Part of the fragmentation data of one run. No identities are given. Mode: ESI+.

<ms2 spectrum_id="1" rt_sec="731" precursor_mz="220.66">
<mass_to_charge>126.053 144.959 147.087 160.041 161.091 162.066 163.115 164.119 165.115 174.115 174.976 176.044 177.094 178.124 179.146 189.104 191.097 192.047 193.040 202.073 202.962 205.007</mass_to_charge>
<y>5 12 5 6 10 4 5 7 5 6 20 11 19 8 16 6 6 25 31 99 100 8</y>
</ms2>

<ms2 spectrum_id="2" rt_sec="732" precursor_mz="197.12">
<mass_to_charge>94.942 104.942 112.968 118.942 121.007 123.146 135.064 137.051 138.953 151.008 152.025 154.947 155.985 161.101 169.058 178.971 180.172</mass_to_charge>
<y>2 2 2 2 3 4 4 6 6 51 3 13 7 7 9 100 7</y>
</ms2>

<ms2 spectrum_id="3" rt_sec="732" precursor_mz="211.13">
<mass_to_charge>104.952 108.998 122.862 125.145 127.118 139.023 140.969 147.046 148.923 151.091 152.004 152.909 165.084 166.918 169.037 175.033 179.064 183.034 193.049 193.989 197.081</mass_to_charge>
<y>2 3 3 4 4 6 4 4 3 12 3 2 10 3 11 12 9 9 100 5 2</y>
</ms2>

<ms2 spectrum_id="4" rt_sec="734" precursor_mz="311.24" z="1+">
<mass_to_charge>97.953 99.055 116.081 117.127 134.015 134.975 178.212 232.989 247.112 249.113 251.191 255.180 265.185 266.181 267.196 269.225 274.999 279.113 283.153 292.983 294.147 301.989</mass_to_charge>
<y>10 4 7 4 100 65 2 3 5 3 6 2 12 4 10 4 12 3 6 71 10 4</y>
</ms2>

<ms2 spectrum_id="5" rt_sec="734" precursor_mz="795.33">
<mass_to_charge>493.095 636.292 663.693 683.248 697.431 707.306 714.745 715.405 723.813 741.236 747.399 749.337 751.021 754.604 757.516 759.087 759.697 764.251 764.900 777.318 778.136 786.176</mass_to_charge>
<y>4 5 4 4 4 5 7 15 4 4 4 4 8 6 5 16 4 6 6 100 10 5</y>
</ms2>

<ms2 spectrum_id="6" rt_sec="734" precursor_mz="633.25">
<mass_to_charge>526.172 553.423 564.423 569.323 572.317 575.390 579.387 581.019 585.717 587.163 589.253 590.083 593.090 597.180 600.731 601.236 605.135 614.383 615.261 616.180 623.505 624.167</mass_to_charge>
<y>3 3 4 4 4 4 5 3 6 6 12 4 7 8 6 4 3 19 100 6 6 6</y>
</ms2>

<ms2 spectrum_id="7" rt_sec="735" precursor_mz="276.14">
<mass_to_charge>136.096 171.035 188.032 194.072 198.128 204.004 216.200 218.088 220.093 228.198 230.074 231.206 232.118 233.190 234.147 241.148 244.118 247.976 258.010 258.878 261.050 276.136</mass_to_charge>
<y>2 3 4 2 2 5 5 3 3 4 27 16 10 3 10 3 4 9 100 7 3 19</y>
</ms2>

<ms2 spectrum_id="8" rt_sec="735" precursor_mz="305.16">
<mass_to_charge>155.023 173.019 199.078 202.087 203.080 217.028 229.247 231.152 241.021 245.169 247.271 259.027 261.073 261.953 263.235 268.210 268.958 272.885 277.074 286.255 287.054 288.118</mass_to_charge>
<y>100 84 8 3 4 98 3 3 5 7 3 16 43 5 9 2 8 4 7 16 92 7</y>
</ms2>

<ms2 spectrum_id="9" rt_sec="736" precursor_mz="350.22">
<mass_to_charge>190.124 288.034 290.221 291.142 293.269 293.955 296.085 304.078 305.176 306.175 307.247 308.129 314.175 314.849 318.223 320.281 322.051 323.233 331.276 332.092 333.077 341.099</mass_to_charge>
<y>5 7 7 4 3 5 5 16 91 9 7 3 12 6 7 3 6 8 6 100 43 4</y>
</ms2>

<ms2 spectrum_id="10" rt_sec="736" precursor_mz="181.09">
<mass_to_charge>93.000 98.884 109.036 121.004 122.982 134.922 136.979 138.967 140.054 145.057 149.036 153.082 162.983 164.138 165.990</mass_to_charge>
<y>2 100 2 4 2 17 2 13 2 2 3 6 62 7 3</y>
</ms2>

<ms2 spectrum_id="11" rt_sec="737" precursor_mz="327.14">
<mass_to_charge>199.162 231.137 236.980 239.032 241.203 263.104 265.133 267.190 269.157 270.299 280.091 281.030 282.035 283.128 285.238 291.017 295.061 299.147 308.314 309.085 310.119 327.141</mass_to_charge>
<y>3 3 3 4 2 2 7 4 6 5 3 15 7 11 4 14 6 14 4 100 11 93</y>
</ms2>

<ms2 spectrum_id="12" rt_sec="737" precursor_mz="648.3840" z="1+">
<mass_to_charge>327.181 344.305 349.313 393.298 437.125 447.284 511.341 517.117 584.204 586.301 587.089 601.909 603.249 604.154 605.122 606.980 612.368 616.298 616.913 630.118 631.124 639.424</mass_to_charge>
<y>6 3 4 5 4 3 5 3 7 3 5 7 4 11 5 5 11 5 3 59 100 9</y>
</ms2>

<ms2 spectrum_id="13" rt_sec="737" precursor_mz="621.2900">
<mass_to_charge>255.106 299.243 301.170 315.180 500.027 538.964 541.114 559.304 567.116 575.346 576.246 577.184 585.144 585.683 586.411 589.303 591.340 598.693 602.510 603.156 604.059 612.657</mass_to_charge>
<y>4 6 9 3 13 3 3 11 3 5 2 8 21 4 6 7 4 4 4 100 13 3</y>
</ms2>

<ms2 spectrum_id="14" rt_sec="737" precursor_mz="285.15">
<mass_to_charge>147.114 184.986 196.961 206.987 213.018 217.216 220.974 223.095 224.061 225.119 235.268 239.147 240.062 241.048 243.254 249.007 252.977 257.103 266.154 267.073 267.974 269.935</mass_to_charge>
<y>3 3 23 9 3 5 4 5 6 4 10 16 4 5 5 13 6 8 3 100 11 3</y>
</ms2>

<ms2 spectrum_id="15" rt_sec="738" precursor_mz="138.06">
<mass_to_charge>56.088 68.988 79.944 94.011 96.033 96.893 110.073 110.983 119.954 120.890</mass_to_charge>
<y>7 9 3 6 100 33 52 22 42 51</y>
</ms2>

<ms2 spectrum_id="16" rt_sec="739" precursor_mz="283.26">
<mass_to_charge>149.091 155.008 189.094 195.075 207.140 209.037 211.071 219.205 220.968 223.038 233.110 237.132 238.062 239.033 240.118 241.120 247.188 251.098 255.101 256.112 265.096 265.963</mass_to_charge>
<y>2 3 3 3 4 3 3 3 3 4 2 12 5 13 3 5 13 6 9 6 100 12</y>
</ms2>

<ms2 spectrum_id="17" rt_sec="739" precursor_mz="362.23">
<mass_to_charge>140.125 280.051 288.188 298.054 302.036 316.210 317.083 318.181 319.140 326.082 327.203 330.224 334.222 335.096 343.151 344.150 345.057 346.134</mass_to_charge>
<y>3 2 2 3 5 6 7 17 4 10 5 5 3 2 3 100 25 2</y>
</ms2>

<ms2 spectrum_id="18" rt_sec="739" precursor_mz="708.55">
<mass_to_charge>255.786 504.845 562.166 566.066 576.527 611.177 620.920 626.120 634.374 646.237 654.012 655.050 664.099 665.095 666.312 672.152 672.832 673.574 677.059 690.145 691.131 699.290</mass_to_charge>
<y>5 4 5 4 6 5 4 7 5 8 5 7 29 8 6 20 6 5 5 100 70 4</y>
</ms2>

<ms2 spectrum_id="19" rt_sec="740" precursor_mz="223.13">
<mass_to_charge>122.992 125.005 130.943 137.163 145.172 148.084 148.975 150.919 152.972 159.058 163.014 164.998 167.031 177.081 178.839 181.065 187.171 191.130 195.038 204.065 205.042 206.095</mass_to_charge>
<y>34 5 5 5 4 6 10 6 8 4 13 5 6 13 3 13 3 4 9 4 100 4</y>
</ms2>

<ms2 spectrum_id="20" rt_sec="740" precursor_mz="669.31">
<mass_to_charge>366.240 480.315 529.925 571.225 605.116 606.607 607.373 608.172 623.449 624.265 625.251 626.288 633.303 633.928 637.345 638.420 646.656 651.028 651.972 654.902 659.709 660.507</mass_to_charge>
<y>3 5 3 4 3 4 5 4 6 4 13 4 3 10 5 4 4 100 13 3 8 4</y>
</ms2>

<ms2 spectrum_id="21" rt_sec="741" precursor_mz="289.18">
<mass_to_charge>149.099 151.085 163.063 190.981 201.120 215.165 225.219 227.117 229.106 233.179 243.048 244.091 245.113 247.149 253.021 257.056 261.090 271.042 272.093</mass_to_charge>
<y>3 2 2 3 8 2 3 3 4 2 10 4 7 4 10 3 10 100 10</y>
</ms2>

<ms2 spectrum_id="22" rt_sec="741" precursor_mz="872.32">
<mass_to_charge>456.243 570.102 620.473 626.034 671.396 749.971 789.984 792.020 793.523 810.143 818.898 826.118 828.297 828.872 836.443 840.123 844.511 852.197 853.115 853.635 854.150 854.937</mass_to_charge>
<y>11 15 10 10 12 15 20 15 9 23 11 14 25 15 23 29 13 10 22 38 100 14</y>
</ms2>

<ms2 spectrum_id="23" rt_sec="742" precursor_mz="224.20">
<mass_to_charge>68.894 96.886 126.855 128.071 130.074 148.013 149.956 153.174 154.069 164.005 165.037 168.028 178.083 179.065 179.897 182.078 182.921 192.936 196.105 206.042 206.958 209.127</mass_to_charge>
<y>4 7 4 52 14 8 17 5 4 9 18 33 17 5 7 25 17 4 50 100 27 8</y>
</ms2>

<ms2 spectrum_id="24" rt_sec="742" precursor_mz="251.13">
<mass_to_charge>120.956 124.974 162.988 164.981 174.990 177.021 187.038 188.939 190.978 192.949 205.011 206.142 207.079 208.146 209.105 215.113 219.174 220.931 223.028 232.287 233.094 234.094</mass_to_charge>
<y>3 2 5 3 2 3 2 2 8 4 10 6 3 5 9 8 5 3 6 11 100 8</y>
</ms2>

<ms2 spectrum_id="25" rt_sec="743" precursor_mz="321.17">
<mass_to_charge>180.109 181.144 215.031 221.258 225.149 233.133 240.844 243.098 247.119 249.086 257.135 259.140 261.071 262.964 275.156 276.140 277.082 285.139 289.209 293.075 303.049 304.097</mass_to_charge>
<y>52 20 2 2 3 2 3 3 5 3 5 5 6 2 21 6 7 15 3 6 100 6</y>
</ms2>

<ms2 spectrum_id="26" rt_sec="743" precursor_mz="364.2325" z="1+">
<mass_to_charge>156.046 174.038 218.073 260.157 322.134 346.101 347.015</mass_to_charge>
<y>18 3 14 100 12 11 3</y>
</ms2>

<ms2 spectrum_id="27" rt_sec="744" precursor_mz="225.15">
<mass_to_charge>127.989 130.026 137.050 147.041 149.071 155.074 165.094 168.012 169.137 178.920 181.123 182.000 183.063 189.063 193.090 196.033 197.064 207.086 207.979 210.233</mass_to_charge>
<y>9 6 2 3 3 2 8 5 4 12 3 3 3 7 4 6 10 100 6 2</y>
</ms2>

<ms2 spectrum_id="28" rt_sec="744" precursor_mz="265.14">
<mass_to_charge>137.118 163.123 164.104 167.037 177.005 179.134 180.904 187.076 191.046 195.185 200.977 205.028 209.064 219.134 220.277 221.115 223.022 229.037 232.962 237.076 247.001 247.990</mass_to_charge>
<y>3 3 2 3 4 3 3 4 3 2 3 9 3 16 3 5 9 10 4 8 100 10</y>
</ms2>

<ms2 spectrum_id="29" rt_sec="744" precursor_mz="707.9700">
<mass_to_charge>499.849 519.792 527.218 559.181 632.559 646.228 648.224 654.209 656.824 658.206 663.052 664.320 671.276 672.097 672.751 675.184 675.955 689.206 690.118 690.972 698.509 699.291</mass_to_charge>
<y>6 7 7 5 7 9 5 6 12 5 9 14 18 27 6 16 8 100 92 11 12 14</y>
</ms2>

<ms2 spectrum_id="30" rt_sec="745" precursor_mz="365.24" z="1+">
<mass_to_charge>156.011 157.078 174.126 218.101 219.102 260.116 261.098 322.093 323.132 346.258 347.060</mass_to_charge>
<y>17 2 4 15 3 100 22 11 3 2 9</y>
</ms2>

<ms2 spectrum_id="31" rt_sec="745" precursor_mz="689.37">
<mass_to_charge>296.294 315.125 341.400 414.921 512.489 515.195 569.324 601.239 609.289 615.698 627.264 630.200 640.797 645.297 646.210 653.140 654.088 657.330 671.099 671.829 672.394 679.771</mass_to_charge>
<y>5 5 5 5 8 4 12 6 6 9 12 7 9 12 6 30 11 5 100 23 22 11</y>
</ms2>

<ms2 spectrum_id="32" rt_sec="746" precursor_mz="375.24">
<mass_to_charge>301.150 302.211 310.818 311.336 312.229 313.171 315.053 316.186 317.152 328.305 329.104 330.190 331.116 332.163 338.195 339.066 343.026 344.292 347.065 356.200 357.061 358.130</mass_to_charge>
<y>4 3 4 5 4 4 6 4 5 4 21 10 10 8 4 15 10 9 7 15 100 26</y>
</ms2>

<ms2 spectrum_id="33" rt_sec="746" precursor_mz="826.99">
<mass_to_charge>434.991 546.168 615.769 653.078 685.939 721.595 744.702 746.420 755.424 765.099 767.291 777.217 781.354 782.226 783.279 790.385 791.326 794.219 796.253 808.190 809.100 818.185</mass_to_charge>
<y>10 5 5 5 6 5 6 6 6 6 7 6 8 50 18 10 13 12 12 95 100 8</y>
</ms2>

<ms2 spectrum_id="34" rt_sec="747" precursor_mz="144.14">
<mass_to_charge>70.935 73.932 84.963 87.962 97.981 102.022 116.027 125.980</mass_to_charge>
<y>6 24 16 100 5 6 4 16</y>
</ms2>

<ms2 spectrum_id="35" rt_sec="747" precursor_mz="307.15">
<mass_to_charge>160.962 180.151 193.087 201.204 211.095 232.984 234.092 243.094 245.135 247.009 248.910 253.201 261.192 262.168 263.211 264.247 265.068 271.079 279.229 288.155 289.014 290.098</mass_to_charge>
<y>2 2 4 3 3 3 2 5 3 8 3 3 16 4 7 3 2 11 4 10 100 12</y>
</ms2>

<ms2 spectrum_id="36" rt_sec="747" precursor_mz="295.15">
<mass_to_charge>165.112 175.092 201.210 207.049 213.161 217.091 223.098 231.165 235.051 240.990 247.074 249.075 250.043 251.038 252.049 253.124 259.142 263.026 267.135 276.202 277.105 278.104</mass_to_charge>
<y>2 3 2 3 3 3 3 6 7 2 2 19 4 14 6 9 14 5 7 4 100 6</y>
</ms2>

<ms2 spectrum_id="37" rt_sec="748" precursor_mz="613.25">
<mass_to_charge>425.125 441.206 471.148 533.137 548.891 550.167 551.133 559.263 565.966 567.041 568.205 569.058 570.032 577.181 577.772 581.180 584.981 590.439 594.505 595.197 596.247 604.826</mass_to_charge>
<y>3 3 4 4 4 4 11 7 5 7 8 17 8 14 5 16 5 8 21 100 22 8</y>
</ms2>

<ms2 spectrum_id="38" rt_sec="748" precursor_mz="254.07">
<mass_to_charge>80.953 87.922 97.970 101.943 114.941 116.027 121.854 129.918 148.033 161.973 170.085 172.031 180.000 190.016 208.153 226.112 235.022 236.075 236.970</mass_to_charge>
<y>3 5 7 5 17 12 3 2 3 4 3 3 40 3 3 2 7 100 4</y>
</ms2>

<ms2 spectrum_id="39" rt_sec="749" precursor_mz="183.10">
<mass_to_charge>95.043 107.063 121.047 122.983 123.829 125.052 127.045 130.971 132.994 134.142 137.079 139.015 140.898 141.876 147.017 149.076 151.079 155.017 165.054 166.052 168.145</mass_to_charge>
<y>3 22 4 15 4 6 3 3 32 2 5 5 6 39 4 3 2 10 100 3 3</y>
</ms2>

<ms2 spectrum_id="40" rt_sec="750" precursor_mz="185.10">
<mass_to_charge>91.001 92.930 95.002 100.918 106.947 109.024 110.946 121.031 122.962 124.942 126.898 128.907 133.019 135.048 138.966 140.958 143.007 143.994 151.044 156.977 167.010 168.044</mass_to_charge>
<y>4 67 6 4 53 34 4 4 3 33 23 8 19 83 11 7 12 4 4 13 100 8</y>
</ms2>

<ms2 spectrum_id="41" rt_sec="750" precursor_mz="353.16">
<mass_to_charge>161.096 219.140 231.031 259.300 275.166 289.056 291.310 293.066 295.218 307.031 308.155 309.028 310.093 316.313 317.143 318.149 321.155 323.111 325.109 334.058 335.047 335.901</mass_to_charge>
<y>5 4 2 2 3 5 3 5 3 14 10 9 4 3 13 3 6 3 6 6 100 22</y>
</ms2>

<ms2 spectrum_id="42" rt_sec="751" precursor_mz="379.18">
<mass_to_charge>281.123 297.142 299.038 303.153 305.000 307.350 315.059 317.116 319.088 333.142 334.270 335.208 343.140 347.167 351.399 360.105 361.054 362.041</mass_to_charge>
<y>2 3 3 3 3 2 7 4 5 13 5 9 16 2 2 6 100 10</y>
</ms2>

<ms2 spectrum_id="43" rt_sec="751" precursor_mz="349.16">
<mass_to_charge>155.086 172.912 199.243 217.042 243.124 257.170 261.147 271.038 275.086 284.340 285.238 287.195 289.092 295.308 303.116 304.045 305.195 313.073 321.324 330.179 331.005 332.160</mass_to_charge>
<y>13 8 3 11 3 3 25 3 3 3 5 5 5 4 16 5 14 21 3 9 100 10</y>
</ms2>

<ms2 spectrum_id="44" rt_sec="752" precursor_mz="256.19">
<mass_to_charge>88.017 101.978 116.141 116.996 148.137 153.091 169.905 180.025 182.052 196.193 210.223 210.965 212.080 213.160 214.176 220.178 224.055 228.160 229.252 237.053 238.097 238.990</mass_to_charge>
<y>6 5 5 3 5 21 4 7 13 10 12 95 10 3 6 4 6 9 6 4 100 33</y>
</ms2>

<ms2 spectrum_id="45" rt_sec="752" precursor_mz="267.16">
<mass_to_charge>149.019 167.143 183.105 186.985 190.947 193.146 195.147 197.177 202.903 205.022 207.135 209.065 221.067 222.036 223.131 224.160 225.019 231.037 235.013 238.902 249.052 250.066</mass_to_charge>
<y>3 4 3 8 2 2 2 3 5 3 8 4 14 5 5 3 5 12 2 4 100 8</y>
</ms2>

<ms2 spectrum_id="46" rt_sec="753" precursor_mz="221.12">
<mass_to_charge>107.115 133.111 135.142 136.994 147.000 151.036 161.040 165.011 175.013 176.217 177.161 178.149 179.065 193.041 203.041 204.061</mass_to_charge>
<y>7 2 2 3 2 4 7 6 9 3 4 2 11 31 100 4</y>
</ms2>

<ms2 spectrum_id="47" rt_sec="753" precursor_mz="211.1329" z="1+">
<mass_to_charge>94.990 98.962 108.894 133.135 134.976 149.046 151.034 153.009 155.115 165.023 167.122 169.060 175.008 183.197 193.006 196.189</mass_to_charge>
<y>23 15 19 4 4 3 51 24 3 5 2 9 13 4 100 3</y>
</ms2>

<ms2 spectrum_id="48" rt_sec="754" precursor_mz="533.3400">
<mass_to_charge>265.105 295.340 400.042 405.339 427.360 459.109 471.034 479.292 480.758 487.030 489.266 489.978 497.271 498.175 501.020 503.347 515.111 515.717 516.218 524.123 524.790 533.346</mass_to_charge>
<y>3 3 3 6 4 5 5 4 6 11 10 3 17 4 4 6 100 4 21 12 40 4</y>
</ms2>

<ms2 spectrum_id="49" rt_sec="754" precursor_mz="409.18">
<mass_to_charge>327.026 335.001 337.065 337.857 344.655 345.350 347.054 347.944 349.064 355.118 362.369 363.120 364.041 365.231 373.118 374.135 377.110 381.094 390.271 391.101 392.015 409.182</mass_to_charge>
<y>4 7 4 3 4 8 5 3 8 4 5 12 5 15 19 3 3 6 9 100 21 7</y>
</ms2>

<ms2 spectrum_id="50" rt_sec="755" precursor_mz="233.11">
<mass_to_charge>123.074 145.133 146.853 149.071 159.149 161.046 162.038 162.946 173.132 174.898 177.019 187.144 188.120 189.141 190.131 191.055 192.172 197.119 203.217 205.051 215.008 216.012</mass_to_charge>
<y>2 4 5 3 5 4 2 4 10 7 9 12 9 10 2 14 5 6 3 21 100 7</y>
</ms2>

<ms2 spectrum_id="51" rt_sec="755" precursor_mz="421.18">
<mass_to_charge>307.369 315.171 333.216 334.407 343.160 345.160 357.174 359.152 359.982 361.044 367.177 375.074 376.257 377.103 378.264 385.070 389.026 393.114 402.204 403.090 404.071 411.740</mass_to_charge>
<y>10 3 9 3 4 4 8 4 4 5 4 19 5 7 5 25 5 5 9 100 22 5</y>
</ms2>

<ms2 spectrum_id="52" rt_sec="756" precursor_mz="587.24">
<mass_to_charge>217.212 374.322 489.006 507.294 523.191 524.154 525.211 532.271 533.158 540.392 541.193 542.132 543.224 544.072 550.463 551.124 551.854 559.038 568.225 569.162 570.056 578.115</mass_to_charge>
<y>5 5 5 6 12 7 11 5 6 5 15 12 9 5 10 24 12 4 16 100 34 9</y>
</ms2>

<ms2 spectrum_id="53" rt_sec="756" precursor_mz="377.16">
<mass_to_charge>217.076 235.117 249.108 273.216 289.316 313.058 315.246 316.073 317.087 323.088 330.265 331.102 332.098 333.174 334.130 340.264 341.099 345.263 349.119 358.099 359.069 360.094</mass_to_charge>
<y>6 2 3 2 3 5 4 3 4 3 2 17 7 6 3 2 15 4 3 17 100 11</y>
</ms2>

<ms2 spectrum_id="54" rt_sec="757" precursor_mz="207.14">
<mass_to_charge>95.066 119.062 122.985 124.908 130.924 133.013 135.021 147.017 149.010 161.028 162.009 163.140 164.090 165.001 165.934 179.029 189.058 190.025</mass_to_charge>
<y>4 5 2 5 3 16 3 7 35 18 3 7 3 24 2 15 100 10</y>
</ms2>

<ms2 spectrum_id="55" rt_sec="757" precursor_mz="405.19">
<mass_to_charge>277.276 279.259 299.290 327.112 340.734 341.285 341.954 343.062 345.246 351.000 355.232 357.258 359.082 360.140 361.212 362.190 362.909 369.154 373.313 377.220 387.132 388.161</mass_to_charge>
<y>3 4 2 3 3 6 4 7 6 5 3 4 18 5 8 2 3 27 4 8 100 10</y>
</ms2>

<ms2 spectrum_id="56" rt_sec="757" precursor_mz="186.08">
<mass_to_charge>97.967 108.888 112.022 124.105 125.972 127.031 130.158 137.949 140.073 142.050 143.945 158.118 167.986 169.186</mass_to_charge>
<y>2 3 3 2 20 11 4 6 8 5 23 7 100 6</y>
</ms2>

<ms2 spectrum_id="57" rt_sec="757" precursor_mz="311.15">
<mass_to_charge>209.112 232.954 240.084 241.280 247.050 249.027 250.975 263.086 265.056 266.144 266.923 269.129 275.082 279.195 283.057 290.893 293.051 294.061 295.928 299.156</mass_to_charge>
<y>2 2 5 3 3 2 4 2 13 6 11 3 12 4 8 2 100 6 2 4</y>
</ms2>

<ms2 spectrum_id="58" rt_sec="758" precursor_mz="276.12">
<mass_to_charge>171.970 178.058 185.901 188.191 212.131 215.981 217.127 217.815 230.138 231.286 232.221 233.235 234.075 240.197 241.241 244.028 246.044 248.113 255.223 257.189 258.069 259.141</mass_to_charge>
<y>9 3 3 3 4 9 3 2 39 4 8 6 12 4 5 3 4 6 4 7 100 17</y>
</ms2>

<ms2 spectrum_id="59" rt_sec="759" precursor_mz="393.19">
<mass_to_charge>247.178 249.136 268.899 300.988 317.226 319.253 322.041 329.096 331.116 333.125 339.223 347.101 348.153 349.152 357.062 361.039 363.105 365.153 374.359 375.014 376.219 384.002</mass_to_charge>
<y>3 3 3 4 3 3 3 7 4 4 3 13 6 9 20 11 4 5 4 100 11 3</y>
</ms2>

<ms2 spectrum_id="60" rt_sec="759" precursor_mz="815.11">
<mass_to_charge>330.210 521.324 596.075 630.203 685.408 701.285 713.117 736.296 751.872 753.345 754.167 769.177 770.252 771.014 771.618 778.291 779.054 782.246 783.140 795.829 796.358 797.231</mass_to_charge>
<y>12 14 11 11 13 13 10 13 13 11 19 16 32 25 21 19 29 10 12 10 100 79</y>
</ms2>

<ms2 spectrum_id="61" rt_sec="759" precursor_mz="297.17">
<mass_to_charge>114.040 114.865 153.054 165.117 195.023 233.228 235.151 237.021 238.800 251.054 252.098 253.038 255.133 261.050 264.933 269.125 278.284 279.039 280.095 281.066</mass_to_charge>
<y>5 2 3 3 2 5 2 6 3 10 7 5 3 17 4 9 3 100 19 2</y>
</ms2>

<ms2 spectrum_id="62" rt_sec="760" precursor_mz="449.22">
<mass_to_charge>307.022 345.175 369.200 373.167 376.994 385.068 387.230 389.107 401.173 403.142 404.169 405.246 406.138 412.952 414.212 417.301 418.185 421.154 429.999 430.511 431.101 432.099</mass_to_charge>
<y>3 2 3 3 2 3 3 3 3 16 4 11 5 11 5 3 3 3 7 8 100 12</y>
</ms2>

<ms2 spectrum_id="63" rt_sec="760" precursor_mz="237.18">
<mass_to_charge>123.098 133.154 149.016 153.025 159.167 161.030 163.078 165.019 166.998 173.182 177.104 179.090 180.952 191.242 192.183 193.054 195.146 201.056 205.254 209.097 219.054 219.954</mass_to_charge>
<y>6 3 3 4 2 8 3 5 8 4 14 2 4 14 5 7 8 8 5 12 100 2</y>
</ms2>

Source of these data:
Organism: Ircinia campana
Acquired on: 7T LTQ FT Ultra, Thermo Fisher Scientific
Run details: method: reverse phase LC, positive ESI, FT-ICR; setting: near-shore hard bottom reef; material: seawater dissolved organic matter extract; treatment: exhalent seawater
Dataset: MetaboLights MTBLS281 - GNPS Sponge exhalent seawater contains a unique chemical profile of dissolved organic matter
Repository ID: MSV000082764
